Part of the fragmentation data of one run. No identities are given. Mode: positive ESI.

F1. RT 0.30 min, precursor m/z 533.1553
mz = { 362.0968,272.0647,353.0918,200.0439,281.0709,191.0398,263.0609,321.0523,182.0376,363.0982,279.0431,261.0297,344.0879,364.0924,195.0860,381.0725,365.0981,242.0565,282.0707,97.0298,254.0569,170.0346,251.0587 };
intensity = { 100,46,44,39,38,30,22,21,13,13,12,9,9,5,5,4,4,3,3,3,3,3,3 };

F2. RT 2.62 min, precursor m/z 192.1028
mz = { 192.1016,150.0904,149.0864,134.0622,138.0671,107.0503,107.0726,108.0818,181.0739,151.0969,135.0438,110.0703,174.0910 };
intensity = { 100,59,29,28,22,13,11,10,9,9,8,7,5 };

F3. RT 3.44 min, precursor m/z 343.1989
mz = { 202.1080,145.0496,123.1179,203.1095,102.0920,341.2640,101.0245 };
intensity = { 100,53,16,9,7,6,5 };

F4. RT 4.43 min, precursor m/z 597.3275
mz = { 597.3268,133.0856,481.2719,594.3118,525.2883,594.8175,581.3331,177.1085,305.1575 };
intensity = { 100,11,6,5,5,5,5,5,4 };

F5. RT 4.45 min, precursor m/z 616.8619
mz = { 540.0067,558.0160,477.9916,133.0858,393.9722,413.9771,475.9959,455.9807,89.0607,481.2599,177.1144,289.9436,331.9531,393.2123,525.2873,415.9702,351.9583,437.2366,569.3203,457.9898,495.9971,537.2840,613.3391,166.0957,493.2658,329.9577,292.9254,391.9761,353.9589,333.9528,371.9733,245.9370,405.2114,395.9624,349.1925 };
intensity = { 100,35,35,23,22,18,16,14,11,10,10,10,10,9,9,8,8,8,6,5,5,4,4,4,4,4,4,4,4,3,3,3,3,3,3 };

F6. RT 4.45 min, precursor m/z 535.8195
mz = { 133.0885,177.1113,89.0624,166.0901,144.0764,188.1055 };
intensity = { 100,66,43,31,29,26 };

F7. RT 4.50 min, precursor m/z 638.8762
mz = { 133.0858,89.0616,525.2921,437.2339,613.3402,569.3110,131.0731,177.1131,481.2620,144.0782 };
intensity = { 100,43,42,27,20,19,19,18,16,15 };

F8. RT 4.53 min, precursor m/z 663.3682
mz = { 663.3672,622.0288,133.0871,660.3544,177.1111,89.0611,661.3676,537.2897,660.8602,525.2939,657.3656,393.2122,481.2664,613.3268,625.3489,540.0092,569.3121,493.2594,349.1864,350.1830 };
intensity = { 100,29,10,9,6,5,5,4,4,4,3,3,3,3,3,2,2,2,2,2 };

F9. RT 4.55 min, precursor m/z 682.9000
mz = { 133.0869,525.2913,89.0612,177.1132,437.2421,569.3110,657.3745,481.2564,613.3400,349.1841,669.3662,526.2866,87.0419,101.0601,144.0757,570.3165,622.0275,537.2951,581.3109 };
intensity = { 100,47,43,36,19,19,19,18,17,16,14,13,13,12,12,12,12,12,11 };

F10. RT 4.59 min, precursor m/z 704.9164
mz = { 644.0126,133.0862,89.0632,525.2859,645.0175,657.3630,613.3342,569.3132,177.1149,481.2696,537.2892,144.0790,309.1896,349.1815 };
intensity = { 100,62,25,17,16,16,16,15,15,14,14,13,12,12 };

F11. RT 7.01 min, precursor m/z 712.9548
mz = { 307.2628,133.0862,308.2670,184.0713,177.1116,263.2404,89.0607,147.1187,525.2922 };
intensity = { 100,33,24,11,10,9,7,6,5 };

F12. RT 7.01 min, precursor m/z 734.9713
mz = { 307.2635,184.0739,133.0862,308.2633,177.1134,644.0101,304.2235,89.0610,263.2359,147.1192,349.1899,481.2624,95.0838,145.0862,161.1339,155.0988,493.2617 };
intensity = { 100,40,29,22,12,11,9,7,6,5,5,5,5,5,4,4,4 };

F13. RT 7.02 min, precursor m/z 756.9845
mz = { 307.2641,133.0862,308.2632,177.1145,89.0613,307.2024,109.1038,184.0717,263.2373,95.0877,221.1326,215.1298,309.2778,245.2260,139.1156 };
intensity = { 100,27,20,15,14,8,6,5,5,5,5,4,4,4,4 };

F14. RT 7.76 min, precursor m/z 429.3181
mz = { 429.3181,165.0907,166.0935,307.2701 };
intensity = { 100,33,3,2 };

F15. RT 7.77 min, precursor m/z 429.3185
mz = { 429.3185,165.0915,166.0907,137.0972 };
intensity = { 100,44,5,3 };

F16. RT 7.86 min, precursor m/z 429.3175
mz = { 429.3204,165.0912,166.0937,137.0970,307.2661,164.0864,205.1188 };
intensity = { 100,59,10,6,6,6,5 };

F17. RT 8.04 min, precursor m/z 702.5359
mz = { 184.0731,133.0856,89.0613,503.3040,177.1133,702.5256,265.1662,125.0001,221.1367,644.0073 };
intensity = { 100,42,24,21,19,16,5,5,5,5 };

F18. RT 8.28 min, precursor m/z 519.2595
mz = { 519.2606,363.1716,307.1107,251.0460,165.0920,364.1737,419.2327,308.1139,420.2328,363.1221,475.2944 };
intensity = { 100,31,21,7,7,7,6,5,3,3,3 };

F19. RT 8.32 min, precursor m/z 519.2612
mz = { 519.2615,363.1697,307.1101,364.1741,165.0907,308.1147,419.2341,251.0447,252.0519,475.2969 };
intensity = { 100,22,14,9,6,6,6,5,4,3 };

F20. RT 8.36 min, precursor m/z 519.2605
mz = { 519.2592,363.1682,307.1112,165.0906,308.1145,364.1777,251.0490 };
intensity = { 100,16,15,12,7,6,5 };

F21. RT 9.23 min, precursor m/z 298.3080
mz = { 298.3107,256.2614,257.2685,116.1069,70.0670,85.1052 };
intensity = { 100,42,8,6,4,4 };

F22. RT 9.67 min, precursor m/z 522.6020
mz = { 522.5970,165.0915,191.1390,192.1403,520.5828,381.3324 };
intensity = { 100,62,52,9,5,5 };

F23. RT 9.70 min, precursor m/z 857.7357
mz = { 165.0911,857.7337,441.3705,307.2634,429.3730,443.3904,184.0728,166.0961,591.4415,442.3757,179.1053,308.2631,430.3722,427.3597,590.4349,151.0756,631.4666,428.3653,283.0159,431.3528,175.0753,603.5671,133.0845,125.1320,177.0967,189.0895,603.5245,191.1060,207.9958,444.3941,601.5208,89.0609,263.2395,219.1332,593.4399,855.7534 };
intensity = { 100,62,30,27,26,20,18,13,13,13,12,10,10,10,8,8,8,7,7,6,6,6,5,5,5,5,5,5,5,4,4,4,4,4,4,4 };

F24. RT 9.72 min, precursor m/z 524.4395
mz = { 522.5987,191.1404,165.0918,192.1399,166.0909 };
intensity = { 100,56,54,9,4 };

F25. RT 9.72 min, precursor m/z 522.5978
mz = { 522.5974,165.0913,191.1382,192.1448,190.9012 };
intensity = { 100,81,48,7,5 };

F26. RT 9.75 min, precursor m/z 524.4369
mz = { 522.5973,165.0908,191.1387,192.1435,166.0954,381.3329 };
intensity = { 100,47,44,9,6,4 };

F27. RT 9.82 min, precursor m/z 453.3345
mz = { 187.0378,453.3359,205.0504,189.0927,188.0417 };
intensity = { 100,29,8,8,7 };

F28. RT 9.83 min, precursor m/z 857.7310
mz = { 165.0913,857.7338,307.2622,441.3740,429.3721,443.3888,166.0948,179.1063,631.4736,430.3767,442.3737,591.4393,428.3650,444.3891,175.0734,184.0743,427.3581,308.2672,203.1075,207.9980,324.1343,592.4472,632.4764,590.4316,577.5212,603.5399,205.1221,416.3611,109.1022,133.0857,177.0924,325.1472,337.1414,431.3601,167.0666,245.2292 };
intensity = { 100,53,23,20,15,14,10,9,7,7,7,7,6,6,5,5,5,5,5,5,4,4,4,4,4,4,3,3,3,3,3,3,3,3,3,3 };

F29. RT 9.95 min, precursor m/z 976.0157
mz = { 307.2626,976.0145,306.2777,308.2654,575.5014,263.2383,861.0253,133.0888,309.2710,245.2277,860.5161,282.2799,89.0610,177.1117,109.1038,882.5370,576.5054,599.5107,165.1635,883.5254,165.0919,861.5319,972.7140,973.2054,333.2792,862.0259,161.1305,246.2322,283.1776,794.9863,111.1222,239.1469,306.2091,166.0915,903.5853,446.3751 };
intensity = { 100,36,32,31,16,16,12,11,8,8,8,8,8,7,7,7,6,6,5,5,4,4,4,4,4,3,3,3,3,3,3,3,3,3,3,3 };

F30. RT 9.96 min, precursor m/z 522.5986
mz = { 522.5992,165.0911,191.1401,520.5746,166.0939,205.1186 };
intensity = { 100,57,50,5,5,4 };

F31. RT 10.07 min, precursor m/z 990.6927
mz = { 307.2632,990.6851,308.2673,133.0871,263.2377,245.2266,177.1093,283.1760,309.2731,239.1503,195.1244,89.0607,891.5457,284.1809,111.1187,351.2878,882.5407,892.0343,883.5274,546.4572,883.0282,481.2656,123.1167,264.2439,931.9747,904.5433,289.2533,936.9955,281.2489,179.1466,175.1539,246.2278,306.2068,149.1347,328.2209,207.1737 };
intensity = { 100,24,17,13,10,9,8,6,6,5,5,4,4,4,3,3,3,3,3,3,3,3,3,3,3,3,3,3,3,3,2,2,2,2,2,2 };

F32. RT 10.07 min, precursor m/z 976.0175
mz = { 307.2634,976.0117,306.2793,308.2672,263.2367,133.0872,575.5032,245.2270,861.0228,860.5236,282.2787,177.1140,309.2771,599.4991,89.0622,883.0375,239.1498,861.5327,195.1233,921.9950,576.5128,264.2385,972.2024,149.1346,351.2911,917.3037,163.1479,283.1747,95.0866,882.5342,221.1430,973.2106,883.5404,972.7117,283.2805,289.2553 };
intensity = { 100,26,22,22,19,15,12,11,9,8,8,6,6,5,5,5,5,4,4,4,4,4,4,4,4,4,3,3,3,3,3,3,3,3,3,3 };

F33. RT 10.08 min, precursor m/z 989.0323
mz = { 307.2632,308.2655,133.0868,263.2380,89.0612,177.1121,245.2277,309.2787,195.1233,239.1525,283.1752,264.2402,985.3498,882.5297,985.0194,179.1446,351.2884,985.6893,179.1777,883.0239,281.2484,891.5449,151.1109,932.3206,311.2942,95.0838,546.4508,163.1465,121.1003,83.0863,986.0312,221.1400,289.2479,123.1181,892.0311,931.9874 };
intensity = { 100,26,18,17,8,8,8,6,6,5,5,5,5,5,4,4,4,4,4,3,3,3,3,3,3,3,3,3,3,2,2,2,2,2,2,2 };

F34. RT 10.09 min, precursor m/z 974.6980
mz = { 307.2638,308.2701,306.2793,263.2366,971.1974,245.2275,133.0857,309.2724,971.6948,860.5189,970.6870,177.1119,575.5049,264.2399,195.1227,972.2054,282.2804,221.1367,289.2507,576.5027,166.0914,972.7076,599.5090,861.5342,861.0220,917.3168,149.1315,109.1006,239.1496,89.0602,443.3852,862.0154,971.0240,922.0005,882.5302,165.0895 };
intensity = { 100,18,14,14,10,8,8,8,8,7,7,6,6,5,5,5,4,4,4,4,4,4,3,3,3,3,3,3,3,3,2,2,2,2,2,2 };

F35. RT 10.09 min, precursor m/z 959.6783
mz = { 307.2645,516.4405,443.3888,517.4489,308.2639,179.1071,263.2373,245.2263,444.3904,133.0856,89.0608,957.6778,177.1130,165.0918,309.2711,239.1500,195.1208,518.4473,109.1015,147.1186,839.0086,123.1176,530.4632,351.2933,821.6121,97.0998,289.2480,860.5135,311.2960,429.3798,569.3080,919.5918,175.1492,515.4271,149.1318,514.4177 };
intensity = { 100,73,37,22,18,16,15,14,13,12,9,7,7,7,5,4,4,4,3,3,3,3,3,3,3,3,3,3,3,2,2,2,2,2,2,2 };

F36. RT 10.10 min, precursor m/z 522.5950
mz = { 522.5981,191.1388,165.0905,177.0848,520.5973 };
intensity = { 100,33,30,3,3 };

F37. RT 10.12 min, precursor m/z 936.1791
mz = { 307.2632,936.1802,308.2665,133.0858,263.2356,89.0605,195.1225,177.1110,245.2267,701.3942,264.2416,309.2719,745.4125,932.6526,702.3889,109.1038,932.3112,95.0864,932.9962,239.1482,657.3683,137.1319,179.1437,569.3105,613.3406,149.1317,153.1246,283.1772,165.0934,932.0015,289.2489,796.5560,541.3732,821.6248,515.3127,151.1130 };
intensity = { 100,48,24,15,11,9,8,8,8,8,7,6,6,6,5,4,4,4,4,4,4,4,4,3,3,3,3,3,3,3,3,3,3,3,3,3 };

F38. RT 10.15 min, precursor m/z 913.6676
mz = { 913.6653,307.2635,308.2679,263.2356,701.3928,657.3674,133.0871,245.2276,177.1151,89.0620,309.2762,773.5363,283.0193,774.0458,149.1363,702.4036,658.3627,774.5542,179.1429,493.3091,163.1483,95.0865,165.0919,239.1451,283.1745,909.6849,486.4301,161.1334,583.4713,633.9224,123.1194,634.4351,246.2317,633.4324,482.3050,351.2857 };
intensity = { 100,87,24,18,17,16,13,12,10,8,7,6,6,6,5,5,4,4,4,4,4,4,4,4,3,3,3,3,3,3,3,3,3,3,3,3 };

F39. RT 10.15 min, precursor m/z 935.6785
mz = { 307.2634,935.6781,308.2667,701.3926,263.2363,133.0868,245.2284,195.1240,932.3238,932.6581,931.9827,309.2727,89.0609,745.4230,177.1135,81.0716,95.0880,264.2458,932.9793,702.3970,931.6548,144.0777,283.1717,149.1319,239.1498,312.2982,333.2735,613.3439,151.1508,165.0918,821.6054,311.2925,877.9478,153.1250,165.1253,437.2324 };
intensity = { 100,48,24,17,15,11,9,9,9,9,8,7,7,5,5,5,4,4,4,4,4,4,3,3,3,3,3,3,3,3,3,3,3,3,3,3 };

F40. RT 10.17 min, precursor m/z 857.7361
mz = { 165.0916,857.7320,441.3737,307.2639,429.3714,443.3860,166.0958,428.3650,179.1065,442.3759,591.4388,430.3779,590.4309,427.3572,175.0774,177.0918,325.1415,133.0872,308.2661,631.4693,205.1219,324.1341,203.1062,177.1152,592.4455,444.3947,431.3575,151.0744,167.0733,632.4764,416.3659,263.2350,577.5222,184.0737,164.0809,283.0175 };
intensity = { 100,72,31,28,17,16,14,11,11,8,8,8,8,7,7,6,6,6,6,5,4,4,4,4,4,3,3,3,3,3,3,3,3,3,2,2 };

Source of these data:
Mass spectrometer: maXis
Sample: run type: blank; method: C18 RP-UHPLC, positive mode, maXis Impact
Project: GFOP - Food - Plate8 normalLQ
Keywords: Global FoodOmics, GFOP, food, beverage, liquid, metabolome
